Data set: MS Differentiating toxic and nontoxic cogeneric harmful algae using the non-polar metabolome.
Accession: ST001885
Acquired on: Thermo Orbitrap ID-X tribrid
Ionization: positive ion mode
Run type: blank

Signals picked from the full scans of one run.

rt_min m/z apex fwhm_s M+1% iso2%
0.71 914.318 6.1e5 4 - -
0.72 837.523 9.1e5 3 - -
0.72 925.324 8.1e5 3 - -
0.72 1169.387 7.7e5 3 - -
0.72 980.608 7.5e5 2 - -
0.72 925.575 7.4e5 3 - -
0.72 1227.754 7.4e5 3 - -
0.72 903.311 7.1e5 4 62 -
0.72 859.285 6.8e5 4 64 -
0.72 936.331 6.7e5 2 89 -
0.72 892.305 6.6e5 3 102 -
0.72 848.278 6.3e5 3 72 -
0.72 914.568 6.2e5 3 57 -
0.72 1081.335 6.2e5 4 - -
0.72 870.543 6.1e5 3 - -
0.72 1183.394 5.5e5 3 130 -
0.72 947.337 5.4e5 3 89 -
0.73 265.016 1.2e6 3 31 -
0.73 1169.053 8.3e5 2 - -
0.73 1228.089 7.7e5 2 - -
0.73 848.530 7.1e5 3 - -
0.73 1081.000 6.9e5 3 - -
0.73 152.036 6.7e5 3 - -
0.73 804.503 6.1e5 3 35 -
0.73 958.344 6.1e5 3 - -
0.73 1065.991 5.7e5 4 101 -
0.73 171.067 5.5e5 3 - -
0.73 286.044 5.4e5 2 - -
0.73 151.035 4.8e6 3 6 16
0.73 170.066 4.2e6 3 6 15
0.73 223.989 2.6e6 3 21 23
0.73 242.000 2.0e6 3 23 27
0.73 254.987 1.8e6 2 - -
0.73 284.047 1.5e6 3 - -
0.73 274.018 1.3e6 3 - -
0.73 231.971 1.0e6 3 - -
0.73 256.984 9.1e5 3 - -
0.73 244.958 8.7e5 2 - -
0.73 157.058 7.2e5 3 - -
0.73 680.424 6.3e5 4 84 -
0.74 263.989 9.6e5 2 - -
0.74 246.955 8.2e5 2 - -
0.74 592.372 7.6e5 5 67 -
0.74 160.037 7.6e5 3 - -
0.74 276.015 5.9e5 3 - -
0.75 192.159 1.4e7 4 11 -
0.75 174.149 1.8e6 3 - -
0.75 171.149 1.1e6 3 - -
0.75 658.411 7.9e5 4 84 -
0.75 287.983 7.0e5 3 - -
0.75 570.359 6.6e5 4 65 -
0.75 577.367 6.6e5 5 46 -
0.75 548.346 5.8e5 4 58 -
0.76 194.060 7.0e6 6 12 -
0.76 349.183 3.8e6 3 15 -
0.76 171.044 2.9e6 5 9 18
0.76 213.091 2.9e6 6 7 19
0.76 153.034 2.7e6 6 12 -
0.76 184.032 2.6e6 2 7 -
0.76 371.227 2.4e6 2 27 -
0.76 393.210 2.2e6 3 16 -
0.76 437.236 1.4e6 3 20 -
0.76 481.262 1.1e6 3 - -
0.76 267.014 9.9e5 4 27 18
0.76 298.012 9.2e5 3 - -
0.76 614.385 9.1e5 4 64 -
0.76 636.398 8.8e5 4 75 -
0.76 285.025 8.5e5 5 23 28
0.76 467.301 8.0e5 5 54 -
0.76 196.008 7.8e5 2 - -
0.76 166.065 7.8e5 5 - -
0.76 308.041 7.2e5 5 30 29
0.76 489.314 7.0e5 4 49 -
0.76 872.542 6.9e5 4 42 -
0.76 525.288 6.8e5 3 - -
0.76 203.062 6.6e5 3 - -
0.76 569.314 6.3e5 3 - -
0.76 202.042 6.2e5 3 - -
0.76 702.438 5.3e5 5 63 -
0.77 564.359 1.3e7 4 25 3
0.77 608.385 9.9e6 4 29 5
0.77 227.057 8.7e6 2 14 46
0.77 652.411 6.4e6 4 34 6
0.77 311.108 4.6e6 3 11 52
0.77 696.438 4.5e6 3 33 8
0.77 305.157 3.5e6 3 16 -
0.77 341.037 3.1e6 3 24 54
0.77 740.464 2.7e6 4 31 10
0.77 261.131 2.2e6 3 - -
0.77 784.490 1.7e6 4 36 -
0.77 331.008 1.6e6 2 - -
0.77 333.005 1.4e6 2 - -
0.77 828.516 1.2e6 4 29 -
0.77 245.067 1.1e6 2 - -
0.77 217.105 8.0e5 3 - -
0.77 511.327 6.6e5 4 54 -
0.77 379.249 6.6e5 4 65 -
0.77 445.288 6.5e5 5 47 -
0.77 335.002 6.2e5 2 - -
0.77 423.275 6.1e5 5 70 -
0.77 533.340 5.5e5 4 71 -
0.77 555.353 5.4e5 4 - -
0.78 237.085 3.9e7 3 5 12
0.78 344.228 2.7e7 3 15 2
0.78 388.254 2.4e7 3 20 1
0.78 432.280 2.1e7 3 22 1
0.78 476.306 1.9e7 4 23 1
0.78 520.333 1.6e7 4 23 3
0.78 327.201 1.1e7 3 15 -
0.78 283.175 1.0e7 3 16 -
0.78 300.202 6.7e6 3 11 -
0.78 351.066 6.5e6 3 5 24
0.78 238.086 5.0e6 3 13 10
0.78 239.149 4.3e6 3 9 -
0.78 321.137 2.0e6 3 10 10
0.78 195.123 1.5e6 3 - -
0.78 352.066 1.4e6 3 - -
0.78 415.254 9.8e5 4 23 -
0.78 169.110 9.3e5 3 - -
0.78 401.262 8.3e5 4 41 -
0.78 465.046 8.0e5 3 29 44
0.78 459.280 6.9e5 2 - -
0.78 606.370 6.4e5 3 - -
0.78 241.079 5.6e5 2 - -
0.78 256.175 5.5e5 3 - -
0.78 455.017 5.4e5 2 75 -
0.79 453.344 1.9e7 3 23 2
0.79 679.512 1.8e7 4 42 8
0.79 453.845 3.4e6 3 - -
0.79 372.259 1.5e6 3 11 -
0.79 328.233 1.2e6 4 21 -
0.79 340.259 1.1e6 3 20 -
0.79 416.285 8.6e5 3 - -
0.79 460.312 6.7e5 3 - -
0.79 504.338 6.2e5 3 - -
0.79 282.191 5.9e5 3 - -
0.79 562.343 5.3e5 3 - -
0.80 227.175 9.1e6 3 11 -
0.80 696.538 7.7e5 3 36 -
0.80 498.401 6.4e5 3 37 -
0.81 331.259 6.5e5 3 23 -
0.81 195.061 5.4e5 4 - -
0.82 327.098 9.4e5 3 16 -
0.82 151.035 6.6e5 6 15 -
0.84 207.076 2.6e6 4 13 -
0.84 175.050 7.5e5 4 11 -
0.84 325.104 6.6e5 3 13 -
0.85 284.161 4.6e6 4 15 2
0.85 239.103 3.2e6 4 12 -
0.85 326.207 1.8e6 3 21 10
0.85 256.129 1.4e6 4 11 -
0.85 340.223 1.2e6 3 21 8
0.85 251.185 6.0e5 4 12 -
0.86 387.166 3.4e6 4 22 2
0.86 432.224 3.3e6 4 25 2
0.86 474.271 2.8e6 4 24 3
0.86 488.287 2.5e6 4 24 4
0.87 309.227 7.9e5 3 - -
0.88 280.166 6.6e5 3 17 -
0.90 171.149 5.1e6 3 11 -
0.90 367.270 7.0e5 4 21 -
0.90 226.180 6.0e5 3 18 -
0.91 345.272 2.6e6 3 22 -
0.91 384.296 8.7e5 3 21 -
0.91 343.259 5.7e5 3 11 -
0.96 442.337 2.3e6 4 20 -
0.96 269.295 6.1e5 3 15 -
0.98 228.196 9.8e5 4 15 -
1.02 500.379 3.4e6 3 25 3
1.02 199.181 1.8e6 3 12 -
1.08 477.380 1.3e7 3 30 4
1.08 463.364 1.1e7 3 29 4
1.08 393.286 6.1e6 3 23 -
1.08 421.317 3.9e6 3 27 3
1.08 376.259 3.6e6 3 21 -
1.10 558.421 3.2e6 4 31 5
1.10 269.295 2.1e6 3 18 1
1.10 646.437 7.6e5 4 32 7
1.10 343.296 7.4e5 3 26 -
1.11 558.385 1.7e6 4 29 5
1.11 602.411 1.3e6 3 29 4
1.12 514.359 2.2e6 3 28 -
1.12 470.332 1.8e6 4 26 -
1.12 410.311 9.2e5 3 30 -
1.13 426.306 1.2e6 3 20 -
1.13 382.280 1.2e6 3 20 -
1.13 366.285 6.8e5 3 15 -
1.14 460.269 5.5e7 4 29 4
1.14 288.290 9.3e6 4 19 1
1.14 432.238 7.2e6 4 25 3
1.14 502.316 6.7e6 4 31 5
1.14 516.332 2.4e6 4 35 5
1.14 437.193 1.6e6 4 22 4
1.14 486.266 1.1e6 4 30 -
1.14 488.301 1.1e6 4 29 3
1.14 503.312 7.7e5 4 30 -
1.15 415.212 1.3e7 4 28 3
1.15 459.249 1.4e6 4 - -
1.19 432.251 4.3e6 4 23 2
1.19 387.193 2.2e6 3 22 2
1.19 474.298 1.7e6 3 22 2
1.19 488.313 1.4e6 3 26 3
1.20 346.310 5.9e5 4 22 -
1.21 616.463 2.8e6 4 35 6
1.27 474.306 5.9e5 3 22 -
1.33 674.505 2.5e6 4 38 7
1.34 304.300 6.2e6 3 21 2
1.35 354.285 9.1e5 3 19 2
1.39 233.111 2.4e6 3 13 4
1.41 297.326 2.0e6 3 20 2
1.42 288.253 1.3e6 3 16 -
1.43 500.335 7.8e5 3 28 -
1.43 458.288 6.6e5 3 22 -
1.43 514.350 6.1e5 3 28 -
1.45 732.547 2.5e6 4 38 8
1.45 674.469 5.3e5 3 34 -
1.46 630.442 8.6e5 4 29 8
1.47 586.416 1.2e6 3 29 5
1.48 542.390 1.5e6 3 28 4
1.48 498.364 1.3e6 3 29 4
1.49 454.337 7.5e5 3 21 -
1.49 371.327 7.4e5 3 22 3
1.49 410.311 6.3e5 3 20 -
1.51 332.331 8.2e5 3 28 -
1.52 502.337 1.3e7 3 29 4
1.52 474.306 5.2e6 3 25 3
1.52 479.261 2.9e6 3 27 4
1.52 316.321 2.5e6 3 21 -
1.52 544.384 2.0e6 3 33 5
1.52 558.400 9.2e5 3 30 5
1.52 298.347 7.4e5 3 17 -
1.54 388.212 1.4e6 3 24 3
1.56 267.172 2.0e6 3 13 -
1.56 354.277 9.8e5 3 4 -
1.56 368.292 6.7e5 3 21 -
1.57 790.589 2.5e6 4 44 11
1.60 332.331 2.5e6 3 26 4
1.62 316.321 8.1e5 3 - -
1.65 399.251 2.2e7 3 20 1
1.65 486.355 1.7e7 3 25 3
1.65 500.371 1.3e7 3 28 3
1.65 444.308 5.0e6 3 24 2
1.65 472.340 7.4e5 3 21 -
1.69 848.631 2.3e6 4 45 13
1.69 704.516 9.0e5 3 40 8
1.70 660.489 1.6e6 3 42 7
1.71 616.463 3.4e6 3 31 6
1.72 332.331 8.2e6 3 24 3
1.72 572.437 6.8e6 3 29 4
1.73 528.411 1.2e7 3 28 4
1.73 556.442 6.5e5 3 31 -
1.74 484.384 2.3e7 3 25 3
1.74 512.416 1.9e6 3 27 -
1.74 553.375 1.0e6 3 29 -
1.75 440.358 3.6e7 3 24 2
1.75 468.389 7.8e6 3 28 2
1.75 445.313 1.7e6 3 25 -
1.75 423.332 1.7e6 3 25 -
1.75 480.426 8.3e5 4 34 -
1.75 396.332 5.8e7 3 21 2
1.75 335.279 3.6e7 3 21 2
1.75 424.363 2.3e7 3 24 3
1.75 379.305 1.0e7 3 23 3
1.75 401.287 5.1e6 3 24 2
1.75 466.410 2.2e6 3 28 -
1.75 436.400 1.5e6 3 26 -
1.76 380.337 3.4e7 3 22 2
1.76 352.306 3.2e7 3 20 2
1.76 325.358 2.2e7 3 23 2
1.76 291.253 1.5e7 3 18 1
1.76 336.311 1.2e7 3 19 1
1.76 308.280 6.8e6 3 18 -
1.76 422.384 4.7e6 3 32 -
1.76 357.261 4.4e6 3 22 -
1.76 313.235 1.7e6 3 17 -
1.76 378.358 1.2e6 4 21 -
1.79 906.673 1.8e6 4 51 15
1.79 462.353 5.6e5 4 58 -
1.81 834.579 5.5e5 3 43 18
1.82 790.553 1.1e6 3 43 10
1.83 746.526 1.9e6 3 38 9
1.84 702.500 3.7e6 3 38 7
1.84 326.378 1.1e6 3 21 -
1.85 658.474 6.3e6 3 35 6
1.86 614.447 8.8e6 3 33 6
1.86 284.331 1.1e6 4 21 -
1.86 642.479 5.8e5 3 34 -
1.87 570.421 1.1e7 3 31 4
1.87 598.453 9.2e5 3 28 6
1.87 526.395 9.3e6 3 29 3
1.87 554.426 1.2e6 3 33 5
1.87 316.285 7.7e5 3 22 -
1.87 810.558 6.8e5 3 46 11
1.88 964.714 1.7e6 4 57 15
1.88 510.400 1.7e6 3 30 3
1.88 491.374 1.2e6 4 60 -
1.88 766.531 9.7e5 4 44 12
1.89 482.369 5.3e6 3 28 3
1.89 722.505 1.3e6 4 44 9
1.90 438.343 3.3e6 4 21 2
1.90 466.374 2.5e6 3 26 4
1.90 678.479 1.9e6 3 40 6
1.90 399.272 1.5e6 3 24 -
1.90 443.298 8.3e5 3 22 -
1.90 377.290 6.6e5 3 24 -
1.91 422.348 2.3e6 3 23 -
1.91 634.453 2.1e6 4 34 8
1.91 378.321 7.4e5 3 18 -
1.91 227.201 6.2e5 4 17 -
1.92 590.426 2.2e6 4 32 6
1.93 702.443 2.4e6 3 39 9
1.93 772.521 8.4e5 3 40 8
1.94 546.400 2.3e6 3 33 -
1.94 730.474 2.2e6 3 40 11
1.94 707.398 2.2e6 3 38 8
1.94 360.363 1.8e6 3 27 4
1.95 502.374 2.0e6 4 26 4
1.95 402.358 9.7e5 3 24 -
1.96 520.395 1.7e6 4 56 -
1.96 458.348 1.3e6 4 27 3
1.96 486.379 8.6e5 4 31 -
1.97 1022.756 1.6e6 4 55 18
1.97 394.316 1.6e6 7 - -
1.97 442.353 8.8e5 4 25 -
1.97 414.321 7.4e5 4 26 -
2.01 702.536 7.6e5 6 41 8
2.02 614.484 1.2e6 6 37 5
2.02 658.510 1.0e6 6 36 6
2.03 549.416 2.2e6 4 65 -
2.03 1080.798 1.4e6 4 69 25
2.03 383.400 1.1e6 3 27 -
2.04 508.188 5.3e5 3 28 21
2.05 360.362 6.0e6 3 26 3
2.05 570.458 1.5e6 6 30 5
2.06 353.389 8.1e6 3 23 3
2.06 526.431 1.6e6 6 31 4
2.07 482.405 1.5e6 6 24 5
2.07 530.348 6.0e5 3 42 -
2.07 644.494 5.7e5 3 31 -
2.08 600.468 6.4e5 3 36 -
2.09 578.437 2.5e6 4 62 -
2.09 1138.840 1.4e6 4 69 26
2.09 556.442 7.8e5 3 30 5
2.10 438.379 1.1e6 6 - -
2.10 562.402 6.5e5 3 29 -
2.10 422.384 6.0e5 6 20 -
2.11 285.290 8.8e6 3 19 2
2.11 372.395 1.3e6 3 19 -
2.11 512.416 9.9e5 3 33 5
2.11 386.411 7.2e5 2 20 -
2.11 394.353 6.5e5 6 - -
2.12 468.389 1.2e6 3 23 -
2.12 424.363 1.6e6 3 20 -
2.12 452.395 6.4e5 3 23 -
2.13 607.458 2.7e6 4 77 -
2.13 363.311 1.2e6 3 22 -
2.13 774.558 6.1e5 3 42 12
2.14 618.380 2.7e6 3 36 7
2.14 408.368 1.8e6 3 22 -
2.14 380.337 1.8e6 3 20 -
2.14 576.332 1.5e6 3 38 6
2.14 1196.882 1.3e6 3 69 22
2.14 935.534 1.2e6 3 60 15
2.14 548.301 1.1e6 3 34 9
2.14 632.395 9.3e5 3 45 10
2.14 531.274 8.9e5 3 35 6
2.14 554.508 8.9e5 3 29 -
2.14 930.579 8.3e5 3 59 -
2.15 364.342 2.1e6 3 25 -
2.15 319.284 1.8e6 3 23 -
2.15 730.531 1.4e6 3 33 5
2.15 336.311 1.2e6 3 22 -
2.15 341.266 8.5e5 3 19 -
2.15 660.429 6.0e5 4 43 -
2.16 686.505 1.9e6 3 37 9
2.16 590.351 5.4e5 4 38 -
2.17 642.479 2.7e6 3 40 5
2.17 352.321 1.1e6 4 27 -
2.17 312.362 7.3e5 3 20 -
2.18 724.410 5.6e6 3 40 9
2.18 654.332 5.4e6 3 34 7
2.18 738.426 4.7e6 3 44 10
2.18 682.363 4.4e6 3 37 8
2.18 598.453 3.8e6 3 31 5
2.18 636.479 3.0e6 3 73 -
2.18 1254.923 1.3e6 3 72 25
2.18 637.305 9.5e5 3 41 9
2.18 439.426 6.6e5 5 30 -
2.19 554.426 3.5e6 3 28 3
2.19 424.264 7.2e5 3 37 -
2.21 510.400 1.6e6 3 27 4
2.22 665.500 3.2e6 3 75 -
2.22 369.384 1.9e6 3 25 -
2.22 466.374 1.1e6 3 24 -
2.22 1312.965 9.3e5 3 68 31
2.22 494.405 6.4e5 3 22 -
2.23 450.379 6.7e5 2 20 -
2.23 427.303 6.3e5 3 - -
2.24 430.389 1.9e6 3 26 -
2.24 694.521 3.3e6 3 75 -
